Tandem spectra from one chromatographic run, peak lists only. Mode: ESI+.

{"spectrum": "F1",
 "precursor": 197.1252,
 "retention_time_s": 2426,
 "x": [182.0974, 154.0664, 124.0993, 115.0490, 109.0733, 107.0512, 105.0682, 103.0500, 98.0568, 97.0212, 95.0821, 91.0513],
 "height": [27, 58, 47, 100, 43, 60, 35, 41, 44, 37, 26, 61]}

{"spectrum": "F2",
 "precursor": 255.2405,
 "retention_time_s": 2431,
 "x": [255.2434, 131.1736, 130.1599, 109.0801, 108.0623, 105.0789, 97.0683],
 "height": [27, 8, 100, 5, 9, 5, 6]}

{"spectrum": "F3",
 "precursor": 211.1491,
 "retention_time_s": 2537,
 "x": [154.0797, 153.1115, 141.0525, 140.0477, 127.0815, 116.0557, 115.0530, 114.0911, 109.0779, 107.0845, 98.0553, 97.0473, 91.0474, 86.0954],
 "height": [21, 17, 19, 17, 16, 44, 100, 29, 28, 39, 54, 17, 34, 18]}

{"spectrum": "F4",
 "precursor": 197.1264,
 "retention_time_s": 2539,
 "x": [169.1460, 154.0676, 137.0591, 136.0758, 114.0953, 111.0346, 108.0626, 106.9925, 106.0843, 104.0555, 103.0497, 98.0531, 97.0238, 91.0539],
 "height": [47, 29, 27, 45, 33, 29, 34, 61, 26, 28, 26, 80, 100, 74]}

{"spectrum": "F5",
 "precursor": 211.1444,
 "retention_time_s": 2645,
 "x": [168.1116, 166.0633, 140.0502, 138.1246, 127.0836, 125.0583, 116.0654, 115.0598, 114.0811, 108.0857, 107.0846, 98.0589, 93.0675, 91.0364],
 "height": [17, 15, 27, 42, 28, 26, 42, 97, 24, 24, 30, 100, 18, 18]}

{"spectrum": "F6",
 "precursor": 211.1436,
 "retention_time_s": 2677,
 "x": [138.1306, 126.1175, 124.1078, 115.0562, 114.0949, 111.0853, 109.0798, 99.0879, 98.0564, 97.0625, 95.0815, 92.0560, 91.0519, 85.0276],
 "height": [56, 18, 19, 100, 72, 21, 23, 33, 89, 19, 18, 22, 47, 18]}

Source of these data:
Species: Bacteria (unidentified marine isolate)
Acquired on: micrOTOF-Q II
Sample: insecticidal activity class: C; setting: cnidarian-associated; material: bacterial culture extract; method: C18 reverse phase, ESI positive, micrOTOF-Q II; extract: ethyl acetate; medium: A1 liquid medium
Title: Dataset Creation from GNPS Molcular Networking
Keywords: Marine, Bacteria
